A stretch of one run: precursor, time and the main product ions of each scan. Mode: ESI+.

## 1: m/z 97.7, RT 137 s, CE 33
```text
54.9 24
68.9 34
98.0 1000
```

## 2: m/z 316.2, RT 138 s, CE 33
```text
101.9 1000
123.0 283
128.0 37
184.0 89
255.1 38
```

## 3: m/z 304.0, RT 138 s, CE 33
```text
199.0 178
286.2 108
286.9 1000
```

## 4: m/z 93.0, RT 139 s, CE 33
```text
60.9 27
62.0 7
74.8 41
90.9 22
92.9 1000
```

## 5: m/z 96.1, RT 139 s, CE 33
```text
94.9 905
95.8 1000
```

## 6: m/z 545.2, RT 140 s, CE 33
```text
330.2 405
348.2 273
366.1 1000
492.0 64
528.0 600
```

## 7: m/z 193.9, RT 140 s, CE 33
```text
135.0 39
149.0 31
159.0 307
160.9 43
161.8 194
175.1 85
176.7 1000
```

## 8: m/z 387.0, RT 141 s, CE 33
```text
174.0 229
190.1 392
351.3 147
352.0 1000
```

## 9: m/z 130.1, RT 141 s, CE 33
```text
74.0 30
130.0 1000
```

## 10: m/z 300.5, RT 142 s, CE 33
```text
102.0 49
123.1 48
130.2 39
193.0 1000
193.8 274
206.3 44
216.2 91
234.2 76
283.2 47
```

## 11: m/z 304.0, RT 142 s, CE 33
```text
173.1 92
199.0 213
285.2 37
286.2 162
286.9 1000
```

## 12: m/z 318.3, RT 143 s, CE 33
```text
120.9 48
179.1 59
180.1 55
186.9 165
205.0 719
229.1 345
247.1 646
264.4 84
265.0 1000
300.9 875
```

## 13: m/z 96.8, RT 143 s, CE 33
```text
54.9 5
68.8 12
96.8 1000
```

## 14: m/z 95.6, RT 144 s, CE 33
```text
66.8 1000
```

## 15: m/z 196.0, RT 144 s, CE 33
```text
163.2 137
163.9 1000
177.1 38
178.1 40
182.0 38
```

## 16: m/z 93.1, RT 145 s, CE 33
```text
60.8 13
74.0 13
74.9 36
81.2 17
85.1 6
93.0 1000
```

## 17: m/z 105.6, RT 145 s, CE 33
```text
59.8 25
72.9 54
86.9 98
87.8 89
88.9 35
105.9 1000
```

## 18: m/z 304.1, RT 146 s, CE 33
```text
199.0 170
286.8 1000
```

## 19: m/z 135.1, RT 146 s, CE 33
```text
88.9 1000
107.0 35
135.1 336
```

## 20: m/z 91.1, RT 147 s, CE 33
```text
89.9 1000
90.8 705
```

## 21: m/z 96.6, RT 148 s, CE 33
```text
69.0 11
97.0 1000
```

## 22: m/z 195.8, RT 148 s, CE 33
```text
163.1 159
163.9 1000
177.1 48
178.0 35
181.6 53
```

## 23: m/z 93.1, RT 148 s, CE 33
```text
60.8 22
74.9 45
92.8 1000
```

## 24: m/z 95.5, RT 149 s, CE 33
```text
94.9 988
95.8 1000
```

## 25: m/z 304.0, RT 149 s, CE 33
```text
199.1 220
225.1 50
286.3 119
286.9 1000
```

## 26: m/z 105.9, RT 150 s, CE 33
```text
59.0 11
59.8 25
72.9 53
77.0 19
86.9 35
87.8 96
88.9 59
105.9 1000
```

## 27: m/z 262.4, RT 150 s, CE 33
```text
244.3 1000
245.2 142
```

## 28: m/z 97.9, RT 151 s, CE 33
```text
69.0 25
69.9 10
79.1 11
97.9 1000
```

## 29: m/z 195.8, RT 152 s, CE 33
```text
163.1 130
164.0 1000
177.0 37
178.0 40
181.7 37
```

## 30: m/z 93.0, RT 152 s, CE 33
```text
60.8 33
64.9 4
74.9 29
85.0 14
91.2 53
92.8 1000
```

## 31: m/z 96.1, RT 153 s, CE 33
```text
94.9 860
95.8 1000
```

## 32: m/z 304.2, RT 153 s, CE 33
```text
199.1 202
286.0 139
286.9 1000
```

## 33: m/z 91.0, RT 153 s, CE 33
```text
90.0 1000
90.8 489
```

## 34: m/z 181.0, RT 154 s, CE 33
```text
122.1 44
132.4 123
133.1 548
134.1 1000
135.0 200
136.0 53
149.0 178
162.1 93
163.0 453
164.1 141
```

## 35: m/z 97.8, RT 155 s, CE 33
```text
54.9 26
68.8 34
97.9 1000
```

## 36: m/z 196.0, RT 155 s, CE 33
```text
163.2 132
164.0 1000
177.0 33
181.7 59
```

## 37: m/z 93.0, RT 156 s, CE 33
```text
60.9 28
74.0 14
74.8 11
92.9 1000
```

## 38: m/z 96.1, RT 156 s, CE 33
```text
78.9 6
95.8 1000
```

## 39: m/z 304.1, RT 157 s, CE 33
```text
199.3 172
285.4 35
286.3 124
287.0 1000
```

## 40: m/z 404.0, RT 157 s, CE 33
```text
179.9 35
207.0 212
225.1 1000
386.7 34
```

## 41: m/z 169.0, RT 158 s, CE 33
```text
151.0 1000
```

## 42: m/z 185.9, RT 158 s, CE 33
```text
109.9 724
110.9 54
138.9 73
157.0 100
158.1 31
166.9 475
168.0 139
169.1 1000
```

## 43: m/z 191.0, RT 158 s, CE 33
```text
114.7 38
118.1 63
130.0 58
134.2 49
147.0 76
148.8 65
155.1 93
159.7 76
161.1 308
162.2 83
163.1 36
164.3 52
172.2 263
173.0 1000
174.0 88
177.1 44
190.9 65
```

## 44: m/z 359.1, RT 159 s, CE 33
```text
190.2 174
191.1 1000
```

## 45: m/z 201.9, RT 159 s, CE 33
```text
155.0 34
156.0 65
159.1 46
167.0 41
169.0 31
173.1 35
174.1 30
183.1 129
184.2 303
185.1 1000
```

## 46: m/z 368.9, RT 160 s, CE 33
```text
110.0 54
185.0 1000
```

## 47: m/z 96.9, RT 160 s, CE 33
```text
68.9 13
96.9 1000
```

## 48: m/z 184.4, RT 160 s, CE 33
```text
109.1 111
110.0 1000
157.1 33
166.2 45
167.1 390
```

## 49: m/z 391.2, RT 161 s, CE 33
```text
206.1 103
207.1 1000
```

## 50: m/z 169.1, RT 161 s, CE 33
```text
141.2 31
150.0 187
151.0 1000
152.0 40
```

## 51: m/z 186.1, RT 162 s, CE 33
```text
109.8 1000
110.9 76
138.9 30
154.0 32
157.0 53
167.0 417
168.0 77
168.9 49
```

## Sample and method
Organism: Nicotiana tabacum
This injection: strain: White Burley; method: LC-MS positive ion mode, Thermo LTQ; material: leaf
Study: M-CMV infected Nicotiana tabacum
